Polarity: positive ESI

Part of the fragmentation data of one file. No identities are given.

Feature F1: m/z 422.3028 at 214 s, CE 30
m/z | Relative
:--- | :---
226.8418 | 24
226.8571 | 38
422.3031 | 999

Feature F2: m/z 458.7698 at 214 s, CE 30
m/z | Relative
:--- | :---
122.9245 | 999
206.8859 | 500
226.8489 | 40
226.8522 | 107
283.0481 | 30
290.8474 | 523

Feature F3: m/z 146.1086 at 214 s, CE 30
m/z | Relative
:--- | :---
58.0652 | 8
84.0808 | 11
90.0550 | 9
100.0757 | 12
146.1068 | 999

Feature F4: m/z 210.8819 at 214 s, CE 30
m/z | Relative
:--- | :---
124.9226 | 999
126.9208 | 442

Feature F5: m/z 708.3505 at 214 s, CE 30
m/z | Relative
:--- | :---
112.8956 | 999
114.8929 | 317
260.7605 | 164
262.7577 | 218
336.6900 | 106
484.5551 | 100
486.5526 | 103
558.4874 | 105
560.4846 | 152
634.4180 | 119

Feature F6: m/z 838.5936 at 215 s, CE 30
m/z | Relative
:--- | :---
122.9245 | 802
124.9227 | 129
206.8857 | 532
208.8840 | 169
226.8490 | 999
290.8474 | 478
292.8448 | 235
458.7709 | 88
542.7318 | 89

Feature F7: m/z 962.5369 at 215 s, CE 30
m/z | Relative
:--- | :---
122.9245 | 999
206.8859 | 709
226.8465 | 305
290.8473 | 616
374.8087 | 48
458.7700 | 154
542.7313 | 608
626.6929 | 213
710.6536 | 231
794.6144 | 110

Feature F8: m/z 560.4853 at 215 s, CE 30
m/z | Relative
:--- | :---
112.8956 | 999
114.8929 | 386
226.8518 | 43
260.7604 | 96
262.7578 | 186
264.7549 | 56
334.6939 | 51
336.6905 | 148
338.6878 | 92
486.5521 | 111

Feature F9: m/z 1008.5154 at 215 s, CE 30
m/z | Relative
:--- | :---
122.9246 | 999
124.9226 | 265
206.8859 | 582
208.8839 | 301
226.8402 | 493
226.8562 | 713
290.8470 | 508
292.8455 | 367
458.7697 | 145
460.7677 | 217

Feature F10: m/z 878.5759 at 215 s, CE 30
m/z | Relative
:--- | :---
122.9245 | 999
206.8857 | 736
226.8490 | 345
290.8472 | 547
374.8083 | 29
458.7697 | 249
542.7313 | 644
626.6923 | 134
710.6534 | 100
794.6129 | 23

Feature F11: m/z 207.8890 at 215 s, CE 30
m/z | Relative
:--- | :---
122.9245 | 999
123.9279 | 799
124.9227 | 73

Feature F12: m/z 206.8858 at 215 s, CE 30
m/z | Relative
:--- | :---
122.9245 | 999

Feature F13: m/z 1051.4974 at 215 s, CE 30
m/z | Relative
:--- | :---
122.9245 | 999
124.9226 | 348
206.8858 | 561
208.8840 | 349
226.8422 | 438
226.8581 | 276
290.8473 | 403
292.8453 | 408
544.7305 | 210
546.7275 | 126

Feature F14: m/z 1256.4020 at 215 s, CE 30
m/z | Relative
:--- | :---
206.8859 | 878
226.8519 | 939
290.8474 | 999
374.8090 | 93
458.7700 | 353
542.7316 | 500
962.5391 | 165
1004.5131 | 144
1046.4987 | 136
1088.4772 | 116

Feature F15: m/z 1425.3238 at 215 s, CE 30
m/z | Relative
:--- | :---
206.8858 | 558
226.8520 | 999
290.8475 | 418
458.7696 | 104
542.7307 | 196
1089.4838 | 89
1130.4624 | 100
1131.4541 | 170
1173.4397 | 149
1215.4192 | 117

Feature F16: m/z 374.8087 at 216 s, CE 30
m/z | Relative
:--- | :---
122.9245 | 999
206.8858 | 616
213.1022 | 332
226.8491 | 572
290.8473 | 299
291.0504 | 83

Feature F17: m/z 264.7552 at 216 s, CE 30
m/z | Relative
:--- | :---
112.8957 | 607
114.8930 | 999
116.8909 | 150
130.0500 | 60
226.8416 | 51
226.8548 | 55
226.8584 | 31

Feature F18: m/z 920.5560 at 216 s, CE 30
m/z | Relative
:--- | :---
122.9245 | 999
206.8858 | 772
226.8439 | 507
226.8492 | 548
226.8594 | 183
290.8473 | 716
458.7703 | 223
542.7308 | 165
794.6140 | 81
878.5741 | 101

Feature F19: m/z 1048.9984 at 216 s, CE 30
m/z | Relative
:--- | :---
122.9245 | 999
206.8859 | 690
208.8838 | 195
226.8491 | 316
290.8473 | 717
292.8455 | 312
542.7313 | 232
544.7298 | 260
712.6525 | 198
796.6116 | 184

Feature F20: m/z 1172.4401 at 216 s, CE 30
m/z | Relative
:--- | :---
122.9245 | 697
206.8859 | 536
226.8434 | 999
226.8596 | 344
290.8476 | 580
458.7701 | 234
542.7312 | 352

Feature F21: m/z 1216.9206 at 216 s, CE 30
m/z | Relative
:--- | :---
206.8858 | 755
208.8838 | 200
226.8452 | 435
290.8473 | 999
292.8453 | 339
458.7697 | 181
542.7324 | 183
796.6137 | 266
880.5755 | 267
964.5355 | 264

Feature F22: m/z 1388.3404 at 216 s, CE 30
m/z | Relative
:--- | :---
206.8856 | 298
208.8840 | 182
226.8274 | 107
226.8367 | 250
226.8482 | 999
226.8540 | 849
290.8474 | 374
292.8454 | 262
460.7688 | 111
966.5338 | 115

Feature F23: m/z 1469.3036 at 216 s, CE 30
m/z | Relative
:--- | :---
206.8859 | 999
208.8839 | 215
226.8490 | 281
290.8474 | 925
292.8455 | 248
458.7703 | 282
542.7313 | 240
1048.4988 | 218
1132.4601 | 300
1216.4219 | 240

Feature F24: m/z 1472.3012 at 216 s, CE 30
m/z | Relative
:--- | :---
206.8859 | 415
208.8841 | 233
226.8262 | 161
226.8379 | 450
226.8555 | 999
226.8689 | 131
290.8473 | 519
292.8458 | 327
460.7680 | 130
1050.4917 | 168

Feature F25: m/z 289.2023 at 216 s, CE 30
m/z | Relative
:--- | :---
113.0233 | 39
144.1019 | 999
145.1052 | 818
146.1068 | 660
226.8489 | 39
226.8526 | 22
289.2020 | 300

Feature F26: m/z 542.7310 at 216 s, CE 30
m/z | Relative
:--- | :---
122.9245 | 999
206.8858 | 514
226.8415 | 64
226.8524 | 34
226.8592 | 42
290.8474 | 716
374.8093 | 86
458.7703 | 85

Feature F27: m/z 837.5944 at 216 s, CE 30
m/z | Relative
:--- | :---
122.9245 | 999
124.9227 | 94
206.8858 | 699
208.8839 | 95
226.8476 | 609
290.8473 | 730
292.8455 | 114
458.7690 | 165
460.7682 | 88
542.7311 | 131

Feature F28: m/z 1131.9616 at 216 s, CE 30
m/z | Relative
:--- | :---
122.9245 | 999
124.9226 | 134
206.8859 | 760
226.8491 | 912
226.8521 | 462
290.8474 | 818
292.8454 | 203
458.7697 | 225
542.7311 | 223
796.6136 | 138

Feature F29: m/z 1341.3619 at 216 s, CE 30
m/z | Relative
:--- | :---
206.8859 | 999
226.8413 | 390
226.8574 | 334
290.8474 | 917
458.7698 | 327
542.7312 | 485
1005.5180 | 131
1047.4974 | 197
1089.4796 | 249
1131.4576 | 212

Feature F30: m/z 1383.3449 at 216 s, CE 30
m/z | Relative
:--- | :---
206.8858 | 968
226.8389 | 523
226.8567 | 719
290.8473 | 999
458.7710 | 288
542.7319 | 211
962.5342 | 189
1046.5006 | 224
1130.4559 | 165
1131.4645 | 215

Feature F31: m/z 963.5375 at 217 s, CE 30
m/z | Relative
:--- | :---
122.9244 | 999
206.8858 | 670
208.8835 | 63
226.8491 | 351
290.8472 | 666
291.8507 | 70
292.8455 | 84
458.7698 | 160
542.7311 | 201
543.7345 | 126

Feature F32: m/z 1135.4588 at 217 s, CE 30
m/z | Relative
:--- | :---
122.9246 | 999
124.9226 | 256
206.8859 | 571
208.8839 | 370
226.8437 | 922
226.8491 | 967
226.8611 | 317
290.8474 | 532
292.8451 | 428
544.7298 | 237

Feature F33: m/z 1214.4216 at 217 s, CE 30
m/z | Relative
:--- | :---
206.8859 | 758
226.8371 | 225
226.8546 | 607
290.8474 | 999
458.7711 | 148
542.7311 | 127
710.6539 | 206
794.6154 | 313
878.5774 | 421
962.5358 | 363

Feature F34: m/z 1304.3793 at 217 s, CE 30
m/z | Relative
:--- | :---
206.8859 | 317
208.8840 | 194
226.8379 | 156
226.8492 | 999
226.8541 | 735
290.8472 | 327
292.8456 | 352
966.5283 | 143
968.5331 | 136
1052.4934 | 108

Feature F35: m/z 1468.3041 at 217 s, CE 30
m/z | Relative
:--- | :---
206.8859 | 960
226.8491 | 551
290.8473 | 999
292.8453 | 204
458.7696 | 349
542.7311 | 213
964.5380 | 164
1048.4966 | 234
1132.4586 | 327
1216.4208 | 283

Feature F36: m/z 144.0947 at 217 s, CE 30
m/z | Relative
:--- | :---
58.0651 | 718
84.0808 | 999
98.0964 | 646

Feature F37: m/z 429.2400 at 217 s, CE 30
m/z | Relative
:--- | :---
226.8467 | 474
429.2397 | 999

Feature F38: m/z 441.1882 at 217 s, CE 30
m/z | Relative
:--- | :---
226.8420 | 28
226.8582 | 35
380.3884 | 31
441.1885 | 999

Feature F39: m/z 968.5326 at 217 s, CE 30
m/z | Relative
:--- | :---
122.9245 | 573
124.9227 | 405
206.8855 | 271
208.8839 | 333
226.8402 | 645
226.8561 | 999
290.8474 | 157
292.8454 | 318
544.7311 | 171
546.7283 | 247

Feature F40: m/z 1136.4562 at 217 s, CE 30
m/z | Relative
:--- | :---
122.9245 | 999
124.9226 | 509
206.8858 | 608
208.8839 | 543
226.8492 | 526
290.8473 | 588
292.8453 | 752
798.6130 | 352
800.6097 | 227
884.5726 | 290

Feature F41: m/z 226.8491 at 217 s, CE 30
m/z | Relative
:--- | :---
84.0808 | 999

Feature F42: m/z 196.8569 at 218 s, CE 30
m/z | Relative
:--- | :---
112.8957 | 999

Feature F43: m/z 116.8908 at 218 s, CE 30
m/z | Relative
:--- | :---
40.9613 | 180
72.0808 | 30
99.0553 | 13
100.0758 | 43
116.8910 | 999

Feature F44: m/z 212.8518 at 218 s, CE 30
m/z | Relative
:--- | :---
170.0838 | 155
198.0788 | 999
212.8518 | 116

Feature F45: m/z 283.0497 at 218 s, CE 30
m/z | Relative
:--- | :---
74.0963 | 42
89.0597 | 94
133.0857 | 46
140.0681 | 556
166.0838 | 999
226.8493 | 456
226.8537 | 82

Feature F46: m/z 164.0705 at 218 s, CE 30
m/z | Relative
:--- | :---
136.0759 | 7
154.0496 | 8
164.0705 | 999

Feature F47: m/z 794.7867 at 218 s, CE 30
m/z | Relative
:--- | :---
112.8957 | 90
226.8490 | 999
260.7609 | 294
262.7587 | 193
421.7679 | 111

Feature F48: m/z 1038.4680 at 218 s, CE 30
m/z | Relative
:--- | :---
112.8957 | 995
114.8931 | 545
122.9245 | 999
206.8858 | 587
280.8186 | 629
282.8160 | 490
290.8475 | 640
702.6232 | 505
786.5844 | 657
870.5472 | 306

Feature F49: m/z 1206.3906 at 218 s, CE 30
m/z | Relative
:--- | :---
206.8863 | 622
226.8463 | 756
280.8190 | 999
282.8171 | 841
290.8475 | 781
870.5409 | 682
954.5046 | 740
996.3349 | 557

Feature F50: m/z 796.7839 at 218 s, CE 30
m/z | Relative
:--- | :---
226.8433 | 999
226.8594 | 333
260.7608 | 298
262.7579 | 434
264.7553 | 175
423.7656 | 131

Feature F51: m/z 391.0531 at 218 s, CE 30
m/z | Relative
:--- | :---
149.0232 | 512
226.8418 | 999
226.8584 | 875

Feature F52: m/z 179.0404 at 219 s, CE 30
m/z | Relative
:--- | :---
179.0816 | 836
179.0923 | 541
179.1036 | 999
179.1178 | 417
179.1624 | 622

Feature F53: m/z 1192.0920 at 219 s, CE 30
m/z | Relative
:--- | :---
177.0435 | 163
226.8412 | 183
226.8458 | 999
226.8490 | 661
226.8539 | 387
226.8564 | 253
283.0499 | 275
285.0470 | 312
711.0691 | 164
819.0734 | 230

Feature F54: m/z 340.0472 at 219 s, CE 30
m/z | Relative
:--- | :---
138.0549 | 736
139.0583 | 463
164.0707 | 999
226.8408 | 309
226.8435 | 495
226.8474 | 778
226.8494 | 630
226.8537 | 540
226.8590 | 293
226.8612 | 148

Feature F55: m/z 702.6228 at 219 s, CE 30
m/z | Relative
:--- | :---
112.8957 | 999
114.8930 | 809
122.9245 | 739
206.8859 | 348
226.8453 | 395
280.8188 | 264
282.8163 | 360
450.7388 | 604
534.7000 | 550
619.1918 | 464

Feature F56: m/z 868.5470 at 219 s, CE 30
m/z | Relative
:--- | :---
112.8957 | 999
122.9245 | 585
206.8858 | 392
226.8488 | 383
280.8185 | 513
290.8476 | 256
448.7408 | 151
532.7026 | 671
616.6646 | 226
700.6264 | 191

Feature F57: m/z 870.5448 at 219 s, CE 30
m/z | Relative
:--- | :---
112.8957 | 999
114.8930 | 568
122.9245 | 795
206.8857 | 487
226.8449 | 481
280.8185 | 423
282.8159 | 490
534.7002 | 745
618.6616 | 317
702.6225 | 304

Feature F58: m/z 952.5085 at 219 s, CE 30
m/z | Relative
:--- | :---
112.8957 | 999
122.9245 | 671
206.8859 | 391
226.8415 | 158
280.8184 | 661
290.8475 | 329
532.7028 | 461
616.6641 | 274
700.6254 | 403
784.5856 | 272

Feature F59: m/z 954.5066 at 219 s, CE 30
m/z | Relative
:--- | :---
112.8957 | 999
114.8929 | 462
122.9245 | 823
206.8858 | 518
280.8184 | 530
282.8156 | 501
290.8472 | 384
534.7003 | 470
702.6220 | 402
786.5829 | 341

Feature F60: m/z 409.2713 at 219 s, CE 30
m/z | Relative
:--- | :---
226.8483 | 110
226.8570 | 59
257.0443 | 132
409.2714 | 999

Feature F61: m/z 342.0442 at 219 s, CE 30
m/z | Relative
:--- | :---
226.8405 | 543
226.8489 | 999
226.8580 | 454

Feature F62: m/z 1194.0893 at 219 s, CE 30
m/z | Relative
:--- | :---
226.8362 | 443
226.8400 | 666
226.8425 | 602
226.8462 | 552
226.8501 | 726
226.8571 | 999
285.0471 | 674
287.0440 | 443
819.0721 | 454
821.0692 | 451

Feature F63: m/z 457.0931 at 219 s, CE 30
m/z | Relative
:--- | :---
226.8491 | 240
281.0613 | 49
457.0950 | 999

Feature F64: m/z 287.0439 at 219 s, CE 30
m/z | Relative
:--- | :---
144.1018 | 999

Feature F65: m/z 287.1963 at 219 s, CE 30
m/z | Relative
:--- | :---
144.1018 | 999
287.1963 | 118

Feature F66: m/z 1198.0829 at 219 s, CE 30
m/z | Relative
:--- | :---
226.8445 | 691
226.8501 | 999
226.8550 | 287
226.8602 | 226
285.0468 | 241
287.0444 | 185
340.0475 | 175
821.0698 | 134
823.0667 | 162
876.0692 | 145

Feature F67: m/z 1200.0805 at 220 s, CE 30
m/z | Relative
:--- | :---
226.8258 | 122
226.8360 | 229
226.8532 | 999

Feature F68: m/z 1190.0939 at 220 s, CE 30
m/z | Relative
:--- | :---
226.8387 | 258
226.8462 | 313
226.8491 | 999
226.8547 | 706
283.0499 | 318
285.0471 | 316
338.0504 | 190
711.0696 | 142
817.0715 | 240
819.0723 | 187

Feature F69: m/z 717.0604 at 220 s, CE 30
m/z | Relative
:--- | :---
179.0407 | 132
226.8384 | 300
226.8543 | 999
287.0443 | 199

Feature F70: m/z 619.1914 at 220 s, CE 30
m/z | Relative
:--- | :---
68.7994 | 52
112.8955 | 19
226.8446 | 41
619.1918 | 999

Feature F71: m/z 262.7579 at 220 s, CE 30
m/z | Relative
:--- | :---
85.0284 | 49
112.8957 | 999
114.8930 | 549
132.1019 | 66
226.8423 | 27
262.7581 | 21

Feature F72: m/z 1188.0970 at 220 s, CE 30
m/z | Relative
:--- | :---
226.8378 | 460
226.8491 | 863
226.8555 | 999
226.8810 | 93

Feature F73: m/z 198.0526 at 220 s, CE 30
m/z | Relative
:--- | :---
98.0965 | 42
136.0523 | 396
198.0529 | 999

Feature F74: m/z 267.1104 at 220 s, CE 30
m/z | Relative
:--- | :---
226.8416 | 12
267.1105 | 999

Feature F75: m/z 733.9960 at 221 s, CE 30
m/z | Relative
:--- | :---
91.9665 | 579
108.9929 | 604
110.9903 | 273
226.8431 | 801
226.8519 | 999
226.8594 | 296
305.9767 | 538
307.9734 | 359
358.9800 | 497
360.9767 | 376

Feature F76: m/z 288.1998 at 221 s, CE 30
m/z | Relative
:--- | :---
112.0393 | 27
144.1019 | 999
145.1053 | 911
226.8493 | 28
288.2000 | 245

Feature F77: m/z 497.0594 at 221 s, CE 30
m/z | Relative
:--- | :---
226.8464 | 999
226.8524 | 343

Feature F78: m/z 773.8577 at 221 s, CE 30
m/z | Relative
:--- | :---
186.8282 | 321
188.8258 | 112
226.8466 | 999
226.8631 | 146
239.8320 | 122

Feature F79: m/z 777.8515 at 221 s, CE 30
m/z | Relative
:--- | :---
186.8286 | 211
188.8259 | 236
226.8367 | 283
226.8409 | 724
226.8539 | 999
226.8585 | 559
243.8258 | 136

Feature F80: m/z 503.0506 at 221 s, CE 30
m/z | Relative
:--- | :---
226.8468 | 999

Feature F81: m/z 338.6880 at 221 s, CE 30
m/z | Relative
:--- | :---
112.8957 | 999
114.8930 | 945
116.8908 | 68
188.8260 | 62
226.8434 | 137
226.8588 | 66
262.7581 | 232
264.7553 | 322
338.6877 | 58

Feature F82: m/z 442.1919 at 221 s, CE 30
m/z | Relative
:--- | :---
122.9244 | 144
226.8480 | 705
226.8648 | 151
442.1920 | 999

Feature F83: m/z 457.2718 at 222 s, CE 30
m/z | Relative
:--- | :---
226.8410 | 122
226.8450 | 135
226.8561 | 455
457.2714 | 999

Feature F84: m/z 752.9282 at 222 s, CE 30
m/z | Relative
:--- | :---
112.8957 | 416
129.9223 | 165
226.8388 | 611
226.8563 | 999
379.9083 | 177

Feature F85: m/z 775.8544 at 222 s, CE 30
m/z | Relative
:--- | :---
186.8285 | 674
188.8257 | 614
226.8452 | 999
241.8287 | 524

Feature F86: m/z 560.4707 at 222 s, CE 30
m/z | Relative
:--- | :---
226.8438 | 888
560.4701 | 999

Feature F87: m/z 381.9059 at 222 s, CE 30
m/z | Relative
:--- | :---
112.8958 | 470
226.8406 | 999
226.8579 | 994

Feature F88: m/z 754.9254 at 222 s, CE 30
m/z | Relative
:--- | :---
112.8958 | 294
129.9224 | 231
220.8990 | 127
226.8367 | 287
226.8491 | 624
226.8540 | 999
326.9061 | 170
379.9095 | 135
381.9061 | 212

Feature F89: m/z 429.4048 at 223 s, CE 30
m/z | Relative
:--- | :---
226.8456 | 702
338.3421 | 999

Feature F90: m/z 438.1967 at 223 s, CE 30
m/z | Relative
:--- | :---
62.0601 | 999
226.8412 | 195
226.8583 | 139
244.1096 | 94
262.1210 | 98
421.3521 | 69

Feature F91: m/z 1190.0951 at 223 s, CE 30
m/z | Relative
:--- | :---
177.0437 | 698
226.8498 | 650
283.0493 | 999
285.0467 | 975
336.0532 | 365
338.0490 | 473
391.0529 | 341
711.0683 | 488
817.0769 | 634
819.0696 | 598

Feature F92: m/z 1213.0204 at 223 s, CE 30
m/z | Relative
:--- | :---
226.8404 | 711
226.8563 | 999
305.9765 | 223
358.9791 | 219
838.0059 | 235

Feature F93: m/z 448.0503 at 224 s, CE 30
m/z | Relative
:--- | :---
226.8540 | 999

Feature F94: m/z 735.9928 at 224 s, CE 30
m/z | Relative
:--- | :---
108.9929 | 476
110.9904 | 409
226.8528 | 999
360.9781 | 419

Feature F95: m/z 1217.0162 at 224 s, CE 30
m/z | Relative
:--- | :---
226.8277 | 129
226.8413 | 636
226.8491 | 999
226.8592 | 424
226.8714 | 105
305.9768 | 105

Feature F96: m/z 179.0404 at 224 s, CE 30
m/z | Relative
:--- | :---
179.0813 | 772
179.0921 | 640
179.1032 | 999
179.1624 | 590

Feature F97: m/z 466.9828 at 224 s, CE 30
m/z | Relative
:--- | :---
226.8422 | 999
226.8581 | 575

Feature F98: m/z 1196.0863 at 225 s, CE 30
m/z | Relative
:--- | :---
179.0408 | 243
226.8383 | 278
226.8411 | 599
226.8486 | 253
226.8539 | 999
226.8573 | 569
285.0470 | 382
287.0440 | 287
823.0640 | 228
874.0743 | 298

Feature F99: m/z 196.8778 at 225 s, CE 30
m/z | Relative
:--- | :---
196.8577 | 258
196.8779 | 999
197.0709 | 89
197.0821 | 409
197.1071 | 285
197.1283 | 96
197.1652 | 86

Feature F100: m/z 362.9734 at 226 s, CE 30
m/z | Relative
:--- | :---
226.8491 | 999
226.8554 | 194

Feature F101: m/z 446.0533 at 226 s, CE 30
m/z | Relative
:--- | :---
226.8439 | 165
226.8489 | 359
226.8524 | 999

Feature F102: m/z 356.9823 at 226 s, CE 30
m/z | Relative
:--- | :---
226.8526 | 999

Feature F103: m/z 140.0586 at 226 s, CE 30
m/z | Relative
:--- | :---
44.0495 | 11
58.0652 | 17
74.0965 | 13
92.0495 | 6
94.0652 | 19
95.0604 | 10
96.0718 | 8
110.0600 | 13
122.0271 | 10
140.0599 | 999

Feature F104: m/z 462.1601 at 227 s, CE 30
m/z | Relative
:--- | :---
62.0601 | 999
225.0757 | 26
226.8546 | 52
462.1601 | 91

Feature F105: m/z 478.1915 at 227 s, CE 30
m/z | Relative
:--- | :---
62.0601 | 999
226.8488 | 24
478.1917 | 108

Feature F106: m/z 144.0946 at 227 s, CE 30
m/z | Relative
:--- | :---
58.0652 | 692
84.0808 | 999
98.0964 | 394

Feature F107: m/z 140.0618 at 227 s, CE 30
m/z | Relative
:--- | :---
44.0495 | 9
58.0652 | 16
74.0965 | 13
92.0495 | 6
94.0652 | 19
95.0604 | 5
96.0718 | 8
110.0601 | 13
122.0270 | 7
140.0598 | 999

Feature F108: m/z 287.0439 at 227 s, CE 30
m/z | Relative
:--- | :---
144.1019 | 999
226.8444 | 148
226.8601 | 34

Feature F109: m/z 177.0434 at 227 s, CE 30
m/z | Relative
:--- | :---
70.0652 | 633
71.0493 | 999
131.0815 | 516

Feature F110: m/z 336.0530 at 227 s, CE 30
m/z | Relative
:--- | :---
100.0757 | 385
169.1337 | 331
226.8492 | 999
226.8539 | 458

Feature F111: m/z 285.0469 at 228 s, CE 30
m/z | Relative
:--- | :---
60.0808 | 184
226.8390 | 192
226.8548 | 477
240.2320 | 999

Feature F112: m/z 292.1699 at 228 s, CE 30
m/z | Relative
:--- | :---
132.0767 | 32
160.0969 | 705
161.1003 | 999
176.0409 | 31
226.8495 | 81
292.1693 | 28

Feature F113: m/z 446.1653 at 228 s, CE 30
m/z | Relative
:--- | :---
62.0601 | 999
226.8429 | 28
446.1656 | 157

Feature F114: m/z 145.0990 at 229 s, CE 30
m/z | Relative
:--- | :---
58.0651 | 668
85.0842 | 999
99.0999 | 892

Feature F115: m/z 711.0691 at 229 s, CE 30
m/z | Relative
:--- | :---
88.0637 | 145
177.0435 | 205
179.0405 | 109
226.8374 | 159
226.8532 | 999
283.0501 | 427
285.0468 | 543
287.0436 | 131
336.0540 | 107
338.0506 | 215

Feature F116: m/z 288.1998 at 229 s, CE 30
m/z | Relative
:--- | :---
126.0549 | 42
144.1019 | 999
145.1052 | 922
288.1999 | 221

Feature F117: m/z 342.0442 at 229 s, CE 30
m/z | Relative
:--- | :---
226.8386 | 316
226.8544 | 999

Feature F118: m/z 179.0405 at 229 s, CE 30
m/z | Relative
:--- | :---
179.0639 | 622
179.0814 | 944
179.0922 | 713
179.1043 | 816
179.1624 | 999
